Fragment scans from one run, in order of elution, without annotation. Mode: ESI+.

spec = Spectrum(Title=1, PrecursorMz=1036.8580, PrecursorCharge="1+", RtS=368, data={
    81.0704: 2,
    89.0602: 3,
    95.0859: 4,
    97.1015: 2,
    98.9846: 4,
    283.2628: 9,
    311.2941: 100,
    312.2974: 21,
    339.3254: 94,
    340.3287: 21,
    367.3563: 8,
    1036.8578: 5
})

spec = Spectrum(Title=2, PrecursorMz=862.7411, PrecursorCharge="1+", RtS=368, data={
    81.0705: 3,
    85.1011: 2,
    87.0441: 3,
    89.0600: 4,
    95.0858: 5,
    97.1010: 2,
    109.1009: 3,
    115.0749: 3,
    117.0912: 4,
    133.0853: 2,
    200.2371: 15,
    255.2307: 4,
    283.2626: 18,
    297.2784: 92,
    298.2818: 17,
    311.2939: 100,
    312.2972: 22,
    325.3111: 4,
    862.7339: 4
})

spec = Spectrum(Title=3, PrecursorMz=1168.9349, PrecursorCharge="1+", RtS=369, data={
    81.0704: 5,
    83.0861: 3,
    85.1017: 2,
    89.0602: 4,
    93.0706: 2,
    95.0858: 4,
    97.1017: 2,
    109.1013: 2,
    133.0861: 3,
    283.2631: 5,
    311.2940: 100,
    312.2973: 21,
    339.3253: 93,
    340.3285: 21,
    367.3581: 4,
    1168.9349: 6
})

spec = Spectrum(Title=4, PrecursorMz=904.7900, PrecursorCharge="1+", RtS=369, data={
    81.0703: 4,
    83.0857: 2,
    85.1014: 2,
    87.0445: 4,
    89.0602: 3,
    95.0859: 4,
    109.1009: 2,
    117.0908: 2,
    121.1014: 2,
    270.3154: 2,
    283.2624: 7,
    297.2784: 28,
    311.2940: 100,
    312.2975: 16,
    325.3106: 3,
    339.3255: 68,
    340.3288: 15,
    367.3571: 3,
    904.7877: 3
})

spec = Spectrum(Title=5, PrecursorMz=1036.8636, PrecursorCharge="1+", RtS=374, data={
    81.0704: 3,
    89.0601: 3,
    95.0860: 4,
    98.9846: 5,
    283.2629: 11,
    284.2652: 2,
    311.2940: 100,
    312.2971: 21,
    339.3253: 94,
    340.3285: 22,
    367.3570: 7,
    368.3596: 2,
    1036.8619: 5
})

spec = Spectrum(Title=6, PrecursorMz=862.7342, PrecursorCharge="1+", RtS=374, data={
    81.0712: 4,
    83.0869: 3,
    87.0454: 3,
    89.0611: 3,
    95.0861: 6,
    109.1021: 2,
    115.0769: 4,
    117.0913: 5,
    175.1350: 3,
    200.2372: 17,
    201.2414: 2,
    283.2627: 15,
    297.2469: 5,
    297.2783: 95,
    298.2817: 20,
    311.2939: 100,
    312.2976: 22,
    325.3156: 4
})

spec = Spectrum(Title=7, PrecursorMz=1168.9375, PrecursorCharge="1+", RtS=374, data={
    81.0704: 4,
    83.0859: 3,
    85.1016: 2,
    89.0602: 4,
    95.0859: 4,
    97.1015: 2,
    109.1015: 2,
    133.0858: 3,
    283.2631: 6,
    311.2940: 100,
    312.2974: 20,
    339.3254: 91,
    340.3288: 20,
    367.3561: 5,
    1168.9410: 4
})

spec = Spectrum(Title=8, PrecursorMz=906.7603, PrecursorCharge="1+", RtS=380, data={
    81.0704: 2,
    85.1017: 2,
    95.0859: 3,
    283.2627: 10,
    284.2663: 2,
    297.2784: 87,
    298.2817: 18,
    311.2940: 100,
    312.2973: 26,
    313.3007: 2,
    325.3099: 7,
    339.3253: 8,
    340.3286: 7,
    906.7616: 5
})

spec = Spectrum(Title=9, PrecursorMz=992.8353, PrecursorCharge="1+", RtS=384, data={
    81.0704: 3,
    83.0858: 2,
    89.0601: 3,
    95.0860: 4,
    97.1012: 2,
    109.1011: 2,
    135.1167: 2,
    283.2629: 4,
    309.2779: 2,
    311.2941: 100,
    312.2974: 22,
    339.3255: 93,
    340.3287: 22,
    367.3560: 2,
    992.8325: 6
})

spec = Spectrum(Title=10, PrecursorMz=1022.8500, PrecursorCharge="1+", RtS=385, data={
    81.0706: 4,
    83.0868: 2,
    89.0610: 3,
    95.0860: 6,
    97.1027: 3,
    109.1026: 2,
    121.1028: 2,
    133.0874: 2,
    135.1181: 2,
    283.2629: 5,
    297.2787: 10,
    311.2430: 3,
    311.2940: 100,
    312.2975: 20,
    325.2560: 3,
    325.3097: 92,
    326.3131: 19,
    339.3257: 9,
    340.3337: 2,
    353.3453: 2,
    1022.8417: 5
})

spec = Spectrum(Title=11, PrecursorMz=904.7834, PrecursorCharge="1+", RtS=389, data={
    81.0704: 3,
    95.0860: 3,
    283.2628: 8,
    297.2784: 25,
    311.2941: 100,
    312.2974: 16,
    325.3101: 3,
    339.3255: 71,
    340.3288: 16,
    367.3565: 5,
    904.7815: 3
})

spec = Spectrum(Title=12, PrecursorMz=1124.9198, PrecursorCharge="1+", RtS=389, data={
    81.0705: 3,
    85.1013: 2,
    89.0601: 3,
    95.0860: 4,
    97.1017: 2,
    109.1013: 2,
    283.2634: 3,
    311.2940: 100,
    312.2975: 21,
    339.3253: 88,
    340.3287: 19,
    367.3574: 2,
    1124.9132: 3
})

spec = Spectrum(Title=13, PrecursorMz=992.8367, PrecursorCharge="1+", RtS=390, data={
    81.0704: 2,
    89.0600: 2,
    95.0860: 3,
    283.2626: 5,
    311.2940: 100,
    312.2974: 21,
    339.3253: 92,
    340.3286: 22,
    367.3568: 4,
    992.8297: 5
})

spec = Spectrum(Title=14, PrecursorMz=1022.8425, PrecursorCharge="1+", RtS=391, data={
    81.0706: 3,
    89.0603: 3,
    95.0859: 4,
    283.2623: 5,
    297.2782: 11,
    298.2819: 3,
    311.2940: 100,
    312.2975: 22,
    325.3097: 92,
    326.3130: 20,
    339.3255: 9,
    340.3299: 2,
    353.3410: 3,
    589.4827: 3
})

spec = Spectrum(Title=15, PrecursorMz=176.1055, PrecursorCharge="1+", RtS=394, data={
    82.0531: 30,
    86.0251: 2,
    88.0229: 8,
    93.0461: 8,
    94.0530: 14,
    95.0608: 23,
    97.0774: 2,
    108.0696: 8,
    109.0405: 2,
    119.0508: 6,
    120.0572: 3,
    122.0729: 7,
    129.1481: 3,
    134.0713: 60,
    135.0326: 4,
    135.0791: 100,
    136.0875: 14,
    137.0833: 2,
    148.0883: 2,
    153.0912: 3,
    161.0842: 7,
    176.1054: 65
})

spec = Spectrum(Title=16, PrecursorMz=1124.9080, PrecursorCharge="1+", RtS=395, data={
    81.0703: 2,
    89.0601: 3,
    95.0859: 3,
    283.2626: 4,
    311.2940: 100,
    312.2974: 22,
    339.3254: 90,
    340.3286: 20,
    367.3564: 4,
    1124.9089: 4
})

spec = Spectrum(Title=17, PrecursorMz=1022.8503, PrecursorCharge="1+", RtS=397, data={
    81.0705: 4,
    89.0609: 2,
    95.0860: 5,
    109.1027: 3,
    133.0870: 2,
    283.2630: 4,
    297.2786: 11,
    298.2874: 3,
    311.2438: 3,
    311.2940: 100,
    312.2975: 22,
    325.2735: 5,
    325.3097: 93,
    326.3134: 22,
    339.3258: 13,
    340.3344: 3,
    353.3457: 4,
    1022.8497: 5
})

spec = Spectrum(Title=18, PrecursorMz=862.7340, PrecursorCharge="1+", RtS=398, data={
    85.1014: 2,
    89.0600: 2,
    95.0861: 3,
    115.0756: 3,
    117.0913: 3,
    200.2371: 24,
    201.2410: 3,
    283.2626: 9,
    297.2783: 82,
    298.2819: 17,
    311.2939: 100,
    312.2973: 20,
    325.3098: 8,
    862.7366: 3
})

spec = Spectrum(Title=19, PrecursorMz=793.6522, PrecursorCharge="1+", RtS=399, data={
    130.1607: 1,
    509.3802: 1,
    793.6519: 100
})

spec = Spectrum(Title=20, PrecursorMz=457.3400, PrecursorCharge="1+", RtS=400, data={
    87.0450: 2,
    89.0610: 4,
    121.0653: 2,
    133.0869: 2,
    149.8505: 2,
    198.0362: 2,
    289.1568: 3,
    351.1882: 2,
    384.0089: 2,
    414.1146: 3,
    457.3417: 100
})

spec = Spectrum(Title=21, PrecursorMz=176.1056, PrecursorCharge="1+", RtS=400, data={
    82.0531: 24,
    86.0249: 4,
    88.0229: 5,
    93.0463: 5,
    94.0530: 7,
    95.0608: 20,
    108.0695: 4,
    109.0776: 4,
    119.0505: 4,
    120.0570: 4,
    122.0728: 5,
    129.1482: 4,
    134.0713: 43,
    135.0337: 5,
    135.0580: 4,
    135.0686: 13,
    135.0791: 100,
    136.0877: 13,
    137.0836: 5,
    153.0916: 7,
    161.0821: 6,
    176.1056: 84
})

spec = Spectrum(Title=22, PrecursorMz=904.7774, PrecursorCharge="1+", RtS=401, data={
    81.0704: 3,
    83.0860: 3,
    87.0445: 2,
    95.0859: 3,
    97.1017: 2,
    200.2376: 4,
    270.3151: 16,
    271.3185: 5,
    283.2627: 9,
    311.2940: 100,
    312.2973: 22,
    339.3253: 84,
    340.3287: 20,
    367.3568: 8,
    904.7805: 5
})

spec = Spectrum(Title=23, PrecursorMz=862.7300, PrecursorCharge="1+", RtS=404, data={
    95.0860: 3,
    200.2371: 18,
    283.2628: 10,
    297.2784: 94,
    298.2816: 20,
    311.2939: 100,
    312.2974: 19,
    325.3098: 8,
    862.7345: 5
})

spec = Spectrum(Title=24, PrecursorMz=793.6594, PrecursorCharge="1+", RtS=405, data={
    117.0925: 1,
    130.1606: 2,
    311.2996: 1,
    509.3801: 1,
    793.6517: 100
})

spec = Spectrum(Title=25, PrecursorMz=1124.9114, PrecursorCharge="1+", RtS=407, data={
    81.0704: 3,
    89.0601: 3,
    95.0860: 3,
    97.1015: 2,
    283.2629: 7,
    297.2786: 2,
    311.2940: 100,
    312.2973: 21,
    339.3253: 90,
    340.3287: 21,
    367.3562: 6,
    1124.9098: 4
})

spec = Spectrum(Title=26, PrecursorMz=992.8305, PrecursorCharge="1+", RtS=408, data={
    95.0858: 3,
    283.2628: 8,
    311.2940: 100,
    312.2974: 21,
    339.3254: 99,
    340.3287: 21,
    367.3564: 6,
    992.8347: 5
})

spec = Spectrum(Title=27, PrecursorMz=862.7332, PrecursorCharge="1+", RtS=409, data={
    95.0860: 3,
    200.2371: 23,
    201.2407: 4,
    283.2626: 10,
    284.2661: 2,
    297.2784: 97,
    298.2818: 20,
    311.2940: 100,
    312.2973: 23,
    325.3095: 9,
    326.3136: 2,
    862.7356: 5
})

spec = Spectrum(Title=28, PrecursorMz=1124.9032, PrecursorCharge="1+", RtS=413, data={
    81.0704: 2,
    89.0601: 3,
    95.0860: 3,
    98.9847: 3,
    283.2628: 11,
    311.2940: 100,
    312.2973: 22,
    339.3253: 83,
    340.3287: 18,
    367.3566: 8,
    1124.9088: 4
})

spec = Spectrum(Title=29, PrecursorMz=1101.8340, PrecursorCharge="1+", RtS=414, data={
    98.9846: 1,
    311.2940: 4,
    312.2975: 4,
    313.3000: 3,
    314.3033: 1,
    479.3320: 1,
    817.5636: 3,
    818.5667: 2,
    1099.8318: 1,
    1101.8354: 100
})

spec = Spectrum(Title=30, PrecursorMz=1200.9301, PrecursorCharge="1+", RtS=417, data={
    81.0703: 3,
    83.0859: 3,
    89.0601: 4,
    95.0859: 4,
    133.0856: 2,
    283.2627: 100,
    284.2659: 16,
    311.2939: 98,
    312.2974: 19,
    1200.9247: 3
})

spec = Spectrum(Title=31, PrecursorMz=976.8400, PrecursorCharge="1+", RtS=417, data={
    83.0868: 2,
    95.0859: 3,
    270.3149: 4,
    271.3179: 3,
    283.2678: 3,
    297.2782: 3,
    311.2939: 100,
    312.2973: 14,
    325.3095: 29,
    339.3248: 12,
    340.3358: 3,
    367.3565: 56,
    368.3602: 15,
    395.3959: 2,
    976.8456: 4
})

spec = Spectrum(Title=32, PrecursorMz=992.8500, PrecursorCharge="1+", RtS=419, data={
    81.0699: 2,
    89.0602: 2,
    95.0858: 3,
    283.2626: 11,
    284.2660: 2,
    297.2783: 8,
    311.2940: 100,
    312.2975: 20,
    339.3254: 85,
    340.3287: 21,
    367.3566: 10,
    992.8380: 6
})

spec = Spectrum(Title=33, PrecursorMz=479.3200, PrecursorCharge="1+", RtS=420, data={
    98.9845: 100,
    100.9898: 3,
    124.9377: 20,
    130.1605: 3,
    200.2373: 6,
    311.1367: 10,
    479.3230: 93
})

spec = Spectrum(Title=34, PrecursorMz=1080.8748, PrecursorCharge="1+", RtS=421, data={
    81.0704: 2,
    89.0600: 2,
    95.0861: 2,
    283.2629: 5,
    297.2787: 7,
    311.2939: 100,
    312.2972: 19,
    339.3253: 79,
    340.3287: 17,
    367.3557: 2,
    1080.8826: 4
})

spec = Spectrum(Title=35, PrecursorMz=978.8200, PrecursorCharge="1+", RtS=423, data={
    81.0711: 2,
    83.0867: 3,
    85.1025: 2,
    95.0860: 4,
    109.1024: 2,
    283.2626: 4,
    297.2781: 9,
    298.2867: 2,
    311.2939: 100,
    312.2974: 28,
    313.3054: 3,
    325.2557: 2,
    325.2733: 4,
    325.3096: 79,
    326.3129: 19,
    339.3257: 12,
    340.3279: 3,
    353.3471: 3,
    367.3564: 11,
    368.3596: 8,
    369.3704: 2,
    978.8197: 6
})

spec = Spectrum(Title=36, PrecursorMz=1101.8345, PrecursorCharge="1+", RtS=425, data={
    117.0925: 1,
    311.2940: 2,
    312.2980: 3,
    313.3001: 2,
    314.3086: 1,
    817.5649: 4,
    818.5646: 2,
    1101.8350: 100
})

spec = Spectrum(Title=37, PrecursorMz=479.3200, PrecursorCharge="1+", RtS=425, data={
    98.9845: 71,
    100.9900: 3,
    124.9377: 26,
    130.1608: 2,
    142.9498: 3,
    200.2372: 4,
    311.1354: 13,
    479.3232: 100
})

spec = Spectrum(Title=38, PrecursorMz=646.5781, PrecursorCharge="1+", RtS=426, data={
    87.0453: 12,
    99.0814: 5,
    108.0869: 3,
    115.0755: 32,
    116.1451: 4,
    117.0913: 46,
    124.9391: 10,
    157.1237: 4,
    175.1327: 18,
    200.2370: 100,
    201.2437: 11,
    204.1596: 3,
    233.1776: 15,
    236.9631: 3,
    262.2569: 11,
    264.2711: 5,
    283.2639: 7,
    311.1394: 9,
    311.2975: 4,
    479.3228: 96,
    480.3272: 26,
    528.4683: 3
})

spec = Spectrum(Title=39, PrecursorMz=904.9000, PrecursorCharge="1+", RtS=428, data={
    87.0454: 3,
    117.0926: 3,
    200.2372: 23,
    201.2403: 6,
    270.3151: 100,
    271.3185: 32,
    272.3233: 3,
    309.2835: 3,
    311.2999: 8,
    312.2966: 3,
    339.3323: 3
})

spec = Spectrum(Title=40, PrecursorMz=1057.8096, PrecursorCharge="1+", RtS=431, data={
    200.2372: 1,
    311.2938: 2,
    312.2973: 2,
    313.3004: 1,
    314.3040: 1,
    773.5371: 3,
    774.5410: 2,
    1057.8093: 100
})

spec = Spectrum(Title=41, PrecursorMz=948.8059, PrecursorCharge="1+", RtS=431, data={
    81.0705: 4,
    83.0869: 2,
    95.0859: 5,
    109.1025: 3,
    283.2642: 5,
    297.2840: 5,
    311.2430: 3,
    311.2940: 100,
    312.2973: 22,
    339.2669: 3,
    339.3255: 91,
    340.3285: 20,
    367.3635: 3,
    948.8076: 4
})

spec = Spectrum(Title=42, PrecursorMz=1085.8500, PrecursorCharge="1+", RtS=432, data={
    89.0602: 3,
    95.0861: 3,
    255.2315: 15,
    256.2353: 5,
    283.2628: 100,
    284.2663: 31,
    285.2691: 4,
    311.2942: 16,
    312.2976: 6,
    1085.8417: 53
})

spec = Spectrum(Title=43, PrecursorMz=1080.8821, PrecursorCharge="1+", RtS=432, data={
    83.0861: 2,
    89.0603: 2,
    95.0860: 3,
    283.2628: 4,
    311.2941: 100,
    312.2974: 22,
    339.3255: 88,
    340.3288: 20,
    367.3567: 4,
    1080.8872: 4
})

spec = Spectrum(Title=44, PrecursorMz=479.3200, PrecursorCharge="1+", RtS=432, data={
    98.9846: 49,
    116.9963: 1,
    124.9377: 25,
    142.9499: 3,
    200.2401: 2,
    311.1358: 12,
    312.1432: 2,
    479.3233: 100
})

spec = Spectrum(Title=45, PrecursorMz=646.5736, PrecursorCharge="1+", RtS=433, data={
    81.0322: 4,
    81.0709: 3,
    87.0453: 13,
    99.0816: 5,
    101.0981: 3,
    115.0757: 27,
    117.0913: 37,
    119.9794: 3,
    124.9389: 15,
    157.1235: 5,
    175.1329: 21,
    200.2371: 81,
    201.2423: 4,
    233.1754: 4,
    249.3127: 3,
    279.8974: 2,
    283.2633: 24,
    311.1409: 6,
    311.2989: 14,
    412.7524: 4,
    479.3235: 100,
    480.3268: 23
})

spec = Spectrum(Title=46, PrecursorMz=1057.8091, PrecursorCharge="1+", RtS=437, data={
    311.2935: 1,
    312.2974: 2,
    313.3003: 1,
    314.3035: 1,
    773.5378: 4,
    774.5399: 2,
    1057.8093: 100
})

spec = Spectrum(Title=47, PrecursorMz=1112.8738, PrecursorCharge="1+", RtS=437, data={
    81.0705: 2,
    89.0601: 3,
    95.0860: 2,
    283.2628: 100,
    284.2661: 18,
    311.2940: 96,
    312.2973: 20,
    1112.8734: 4
})

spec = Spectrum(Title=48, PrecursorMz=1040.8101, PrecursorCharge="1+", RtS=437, data={
    255.2315: 14,
    256.2353: 2,
    283.2628: 100,
    284.2661: 20,
    297.2785: 3,
    311.2939: 17,
    312.2976: 5,
    1040.8199: 3
})

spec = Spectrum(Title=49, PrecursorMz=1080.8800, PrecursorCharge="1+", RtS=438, data={
    81.0705: 2,
    89.0602: 2,
    95.0860: 3,
    283.2627: 6,
    311.2940: 100,
    312.2973: 23,
    339.3254: 87,
    340.3287: 19,
    367.3567: 5,
    1080.8845: 5
})

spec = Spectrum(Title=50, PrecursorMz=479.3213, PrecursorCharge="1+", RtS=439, data={
    98.9845: 42,
    124.9376: 28,
    142.9479: 4,
    200.2402: 2,
    311.1349: 14,
    312.1436: 2,
    479.3232: 100
})

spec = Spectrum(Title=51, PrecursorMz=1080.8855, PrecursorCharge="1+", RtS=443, data={
    81.0705: 3,
    89.0602: 3,
    95.0858: 3,
    283.2627: 8,
    311.2940: 100,
    312.2973: 23,
    339.3254: 89,
    340.3286: 19,
    367.3565: 7,
    1080.8849: 5
})

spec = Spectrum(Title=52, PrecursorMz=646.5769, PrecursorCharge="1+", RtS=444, data={
    81.0323: 7,
    87.0453: 9,
    98.9854: 4,
    99.0815: 4,
    101.0973: 4,
    115.0757: 17,
    117.0913: 32,
    124.9392: 13,
    157.1237: 3,
    175.1326: 17,
    200.2373: 36,
    233.1778: 10,
    255.1601: 3,
    311.1414: 5,
    311.2986: 2,
    405.0469: 2,
    479.3229: 100,
    480.3271: 28,
    579.2618: 3
})

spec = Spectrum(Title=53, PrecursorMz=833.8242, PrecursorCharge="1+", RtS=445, data={
    101.0601: 3,
    200.2371: 100,
    201.2404: 15,
    270.3158: 3,
    311.2941: 17,
    312.2972: 8
})

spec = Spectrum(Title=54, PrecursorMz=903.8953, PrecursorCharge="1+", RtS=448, data={
    200.2371: 24,
    201.2406: 3,
    270.3151: 100,
    271.3185: 18,
    311.2938: 3
})

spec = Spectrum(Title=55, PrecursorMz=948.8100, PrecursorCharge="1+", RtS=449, data={
    95.0860: 3,
    283.2628: 7,
    311.2940: 100,
    312.2975: 21,
    339.3254: 92,
    340.3287: 22,
    367.3566: 5,
    948.8107: 4
})

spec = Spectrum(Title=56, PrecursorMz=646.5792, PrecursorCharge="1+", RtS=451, data={
    81.0323: 4,
    87.0456: 9,
    97.0659: 4,
    98.9846: 17,
    99.0819: 3,
    101.0972: 3,
    115.0756: 22,
    116.0792: 2,
    117.0913: 40,
    124.9392: 11,
    175.1334: 19,
    200.2376: 35,
    233.1768: 8,
    243.1631: 2,
    264.2721: 2,
    311.1415: 9,
    311.2939: 21,
    312.3031: 5,
    447.3526: 3,
    479.3232: 100,
    480.3274: 28,
    613.1898: 2
})

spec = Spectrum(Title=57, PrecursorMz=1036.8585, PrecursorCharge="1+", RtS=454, data={
    81.0702: 2,
    95.0858: 3,
    283.2643: 3,
    311.2939: 100,
    312.2974: 27,
    313.2992: 3,
    339.3253: 75,
    340.3288: 17,
    367.3554: 3,
    1036.8569: 5
})

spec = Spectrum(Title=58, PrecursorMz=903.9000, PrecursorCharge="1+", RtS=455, data={
    200.2371: 24,
    201.2436: 3,
    270.3151: 100,
    271.3183: 21,
    311.2941: 2,
    339.3244: 2
})

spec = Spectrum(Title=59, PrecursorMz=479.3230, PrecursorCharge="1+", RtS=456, data={
    98.9846: 35,
    100.9895: 1,
    124.9376: 24,
    142.9497: 2,
    200.2400: 2,
    311.1031: 1,
    311.1354: 11,
    312.1417: 1,
    479.3233: 100
})

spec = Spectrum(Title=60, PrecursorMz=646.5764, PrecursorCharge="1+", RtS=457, data={
    81.0321: 5,
    81.0709: 4,
    85.1026: 4,
    87.0452: 11,
    89.0609: 4,
    95.0869: 3,
    97.0659: 4,
    98.9846: 28,
    99.0818: 4,
    115.0759: 19,
    117.0913: 39,
    124.9391: 14,
    157.1243: 3,
    175.1353: 21,
    200.2375: 35,
    233.1778: 13,
    274.9627: 3,
    311.1391: 10,
    311.2944: 57,
    312.2981: 22,
    479.3233: 100,
    480.3261: 19
})

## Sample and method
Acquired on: Q Exactive
Run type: blank
Dataset: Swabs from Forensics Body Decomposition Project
